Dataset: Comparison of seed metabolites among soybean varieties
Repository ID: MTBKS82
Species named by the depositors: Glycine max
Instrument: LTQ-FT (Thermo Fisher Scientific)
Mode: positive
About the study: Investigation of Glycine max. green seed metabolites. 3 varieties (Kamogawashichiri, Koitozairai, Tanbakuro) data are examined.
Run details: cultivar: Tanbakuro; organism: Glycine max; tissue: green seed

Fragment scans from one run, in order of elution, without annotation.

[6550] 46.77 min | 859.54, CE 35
599.50 / 100, 600.55 / 8

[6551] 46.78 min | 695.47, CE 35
317.39 / 4, 595.57 / 35, 596.65 / 29, 597.60 / 100, 598.63 / 23
677.46 / 3

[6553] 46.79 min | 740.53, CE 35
306.47 / 3, 597.59 / 6, 599.50 / 100, 600.57 / 35, 627.25 / 4

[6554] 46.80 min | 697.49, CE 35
597.49 / 55, 598.70 / 46, 599.57 / 100, 600.60 / 26, 677.47 / 4

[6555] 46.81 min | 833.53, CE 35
317.53 / 7, 553.93 / 4, 573.54 / 100, 752.88 / 3, 814.15 / 5

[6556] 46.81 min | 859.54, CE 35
599.54 / 100, 600.52 / 7

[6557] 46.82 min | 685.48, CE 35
317.43 / 10, 571.39 / 4, 572.60 / 8, 573.61 / 100, 574.63 / 7

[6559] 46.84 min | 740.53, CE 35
597.56 / 6, 598.91 / 8, 599.53 / 100, 600.60 / 32, 627.55 / 4

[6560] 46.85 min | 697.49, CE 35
597.55 / 52, 598.76 / 50, 599.59 / 100, 600.64 / 27, 679.43 / 3

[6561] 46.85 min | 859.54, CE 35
598.92 / 9, 599.56 / 100, 600.60 / 6

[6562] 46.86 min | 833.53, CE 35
317.45 / 8, 377.46 / 3, 573.47 / 100, 737.42 / 4, 809.30 / 4

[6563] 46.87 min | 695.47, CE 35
317.35 / 4, 595.56 / 32, 596.48 / 26, 597.53 / 100, 598.59 / 28
677.41 / 5

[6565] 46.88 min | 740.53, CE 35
597.37 / 6, 599.47 / 100, 600.60 / 34, 627.81 / 5

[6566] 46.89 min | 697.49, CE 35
597.56 / 51, 598.58 / 34, 599.54 / 100, 600.61 / 23, 679.51 / 3

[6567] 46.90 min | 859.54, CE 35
317.34 / 4, 599.49 / 100, 600.60 / 6

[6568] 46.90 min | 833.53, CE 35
317.47 / 8, 573.43 / 100, 797.55 / 4, 811.04 / 4, 817.41 / 4

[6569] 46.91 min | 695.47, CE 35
317.35 / 5, 595.54 / 32, 596.49 / 27, 597.52 / 100, 598.64 / 26
677.53 / 3

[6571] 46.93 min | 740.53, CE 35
597.65 / 4, 599.51 / 100, 600.52 / 32, 627.56 / 4

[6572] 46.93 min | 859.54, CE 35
599.50 / 100, 600.57 / 11

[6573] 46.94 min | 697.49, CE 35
597.56 / 49, 598.57 / 29, 599.54 / 100, 600.55 / 22

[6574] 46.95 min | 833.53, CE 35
317.42 / 22, 572.93 / 11, 573.60 / 100, 574.76 / 4, 729.81 / 4
800.66 / 5, 802.58 / 4, 809.49 / 5, 811.24 / 4

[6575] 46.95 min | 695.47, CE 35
317.41 / 4, 523.59 / 3, 595.57 / 30, 596.63 / 25, 597.52 / 100
598.59 / 26, 677.31 / 5

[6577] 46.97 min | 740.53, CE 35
597.60 / 5, 599.46 / 100, 600.50 / 30

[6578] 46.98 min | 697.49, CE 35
597.49 / 43, 598.56 / 30, 599.56 / 100, 600.66 / 26, 679.53 / 4

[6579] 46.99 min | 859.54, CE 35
319.09 / 3, 599.49 / 100, 600.60 / 13, 841.56 / 4

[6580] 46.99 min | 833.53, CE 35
313.51 / 3, 317.18 / 7, 573.48 / 100, 797.03 / 4, 802.63 / 4
809.79 / 6

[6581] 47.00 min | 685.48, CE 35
317.38 / 10, 571.61 / 4, 572.80 / 17, 573.49 / 100

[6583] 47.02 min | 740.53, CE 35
599.46 / 100, 600.52 / 31, 627.26 / 3

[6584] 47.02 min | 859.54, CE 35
599.49 / 100, 600.50 / 8

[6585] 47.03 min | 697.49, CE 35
597.52 / 41, 598.69 / 38, 599.57 / 100, 600.67 / 27

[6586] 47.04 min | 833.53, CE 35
313.50 / 5, 317.26 / 9, 573.57 / 100, 752.83 / 3, 802.57 / 3

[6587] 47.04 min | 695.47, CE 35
317.50 / 5, 595.53 / 34, 596.73 / 31, 597.56 / 100, 598.53 / 29
677.55 / 4

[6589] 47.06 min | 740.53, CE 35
597.42 / 5, 599.47 / 100, 600.51 / 29

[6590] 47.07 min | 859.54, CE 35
599.51 / 100, 600.59 / 12

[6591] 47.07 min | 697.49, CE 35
597.48 / 43, 598.70 / 38, 599.55 / 100, 600.54 / 27

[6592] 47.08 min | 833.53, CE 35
317.40 / 11, 573.56 / 100

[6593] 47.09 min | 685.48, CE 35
317.47 / 8, 571.62 / 4, 572.86 / 15, 573.53 / 100, 574.51 / 4
585.76 / 3

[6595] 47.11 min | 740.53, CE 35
306.45 / 4, 597.56 / 5, 599.46 / 100, 600.51 / 34

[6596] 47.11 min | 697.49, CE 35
597.56 / 41, 598.74 / 30, 599.56 / 100, 600.54 / 26, 679.50 / 3

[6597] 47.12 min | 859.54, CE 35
599.53 / 100, 600.58 / 10

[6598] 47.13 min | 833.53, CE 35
317.33 / 4, 423.42 / 3, 554.83 / 3, 573.52 / 100, 623.73 / 4
805.63 / 4, 808.91 / 4, 815.49 / 3

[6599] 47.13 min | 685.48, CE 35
317.42 / 11, 571.49 / 5, 572.83 / 7, 573.50 / 100, 574.54 / 4

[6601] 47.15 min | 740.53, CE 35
597.64 / 4, 599.51 / 100, 600.52 / 29

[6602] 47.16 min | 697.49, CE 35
597.55 / 36, 598.71 / 31, 599.60 / 100, 600.59 / 29

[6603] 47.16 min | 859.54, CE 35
337.49 / 3, 599.58 / 100, 600.53 / 6

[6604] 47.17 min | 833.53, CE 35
313.31 / 11, 317.36 / 20, 554.15 / 6, 572.89 / 8, 573.59 / 100
743.27 / 5, 759.15 / 4, 794.40 / 4, 795.53 / 6, 809.09 / 6
818.84 / 3

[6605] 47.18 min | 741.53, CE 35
598.90 / 9, 599.51 / 100, 600.50 / 40, 601.58 / 8

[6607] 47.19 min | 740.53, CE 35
597.10 / 3, 599.49 / 100, 600.57 / 27

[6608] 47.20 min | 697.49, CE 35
597.53 / 42, 598.71 / 26, 599.56 / 100, 600.61 / 30, 679.53 / 4

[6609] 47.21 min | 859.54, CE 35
599.50 / 100, 600.50 / 7

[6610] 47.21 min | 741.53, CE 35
599.53 / 100, 600.52 / 44, 601.51 / 6
